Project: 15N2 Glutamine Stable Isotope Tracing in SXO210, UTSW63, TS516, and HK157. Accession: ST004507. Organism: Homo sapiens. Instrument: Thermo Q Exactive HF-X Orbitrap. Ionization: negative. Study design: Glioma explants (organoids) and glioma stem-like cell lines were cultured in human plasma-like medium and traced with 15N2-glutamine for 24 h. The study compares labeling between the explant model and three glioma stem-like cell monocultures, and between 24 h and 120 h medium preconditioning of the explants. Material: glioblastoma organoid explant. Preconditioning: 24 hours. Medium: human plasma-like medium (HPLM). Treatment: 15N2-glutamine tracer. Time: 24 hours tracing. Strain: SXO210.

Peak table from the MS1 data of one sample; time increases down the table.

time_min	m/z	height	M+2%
9.15	154.966	6.9e4	-
9.15	299.026	6.8e4	-
9.15	139.975	5.9e4	-
9.17	121.004	4.0e5	-
9.17	225.285	1.6e5	-
9.17	86.025	1.1e5	-
9.17	172.998	9.5e4	-
9.17	165.099	7.0e4	-
9.17	287.949	6.7e4	-
9.17	194.013	6.3e4	-
9.17	440.872	6.0e4	-
9.17	163.040	4.8e4	-
9.17	119.025	4.4e4	-
9.19	348.998	4.1e5	-
9.19	385.957	3.1e5	-
9.19	105.019	2.0e5	-
9.19	261.072	1.6e5	-
9.19	467.960	1.2e5	-
9.19	606.074	1.0e5	-
9.19	368.985	9.0e4	-
9.19	291.083	8.8e4	-
9.19	101.026	8.0e4	-
9.19	157.062	7.0e4	-
9.19	77.837	6.2e4	-
9.19	97.029	5.7e4	-
9.19	312.172	5.3e4	-
9.21	116.928	1.2e5	-
9.21	465.971	6.8e4	-
9.21	533.989	6.4e4	-
9.21	180.088	5.7e4	-
9.21	323.037	5.4e4	-
9.21	384.959	4.8e4	-
9.21	164.148	4.4e4	-
9.21	108.021	4.0e4	-
9.23	165.037	1.9e5	-
9.23	311.975	5.5e4	-
9.23	133.014	5.3e4	-
9.25	77.040	2.8e5	-
9.25	147.030	2.0e5	-
9.25	166.018	1.2e5	-
9.25	164.940	7.5e4	-
9.25	309.170	6.7e4	-
9.25	286.953	4.7e4	-
9.27	94.995	1.7e5	-
9.27	85.029	1.2e5	-
9.27	119.031	8.0e4	-
9.27	155.947	7.4e4	-
9.27	409.975	5.6e4	-
9.27	141.056	5.3e4	-
9.27	318.921	5.0e4	-
9.27	258.975	4.7e4	-
9.27	186.113	4.3e4	-
9.29	177.040	9.3e4	-
9.29	260.918	4.6e4	-
9.31	300.490	6.7e4	-
9.31	255.238	4.8e4	-
9.31	113.036	4.0e4	-
9.32	165.040	8.2e4	-
9.32	338.895	4.1e4	-
9.34	181.014	3.1e5	-
9.34	147.030	2.7e5	-
9.34	142.020	1.5e5	-
9.34	124.004	8.9e4	-
9.34	155.037	8.0e4	-
9.34	118.051	7.5e4	-
9.34	256.995	5.3e4	-
9.34	164.463	5.2e4	-
9.34	162.020	5.1e4	-
9.34	286.916	4.5e4	-
9.36	75.009	5.1e5	-
9.36	96.977	6.6e4	-
9.36	138.028	4.8e4	-
9.36	154.950	4.6e4	-
9.36	141.048	4.6e4	-
9.36	173.045	4.0e4	-
9.38	164.981	5.2e5	-
9.38	112.004	8.0e4	-
9.38	160.025	7.5e4	-
9.38	141.019	7.1e4	-
9.38	225.062	7.0e4	-
9.38	233.978	6.9e4	-
9.38	99.045	5.2e4	-
9.38	269.248	5.1e4	-
9.38	184.938	5.1e4	-
9.38	248.057	5.0e4	-
9.38	139.003	4.8e4	-
9.40	269.212	8.0e4	-
9.40	324.983	7.4e4	-
9.40	164.983	7.1e4	-
9.40	328.984	5.8e4	-
9.40	166.994	4.8e4	-
9.40	168.050	4.1e4	-
9.42	121.026	1.7e5	-
9.42	286.912	1.3e5	-
9.42	121.039	9.3e4	-
9.42	280.957	7.9e4	-
9.42	151.040	3.9e4	-
9.44	165.010	2.0e5	-
9.44	220.887	7.2e4	-
9.44	164.035	7.0e4	-
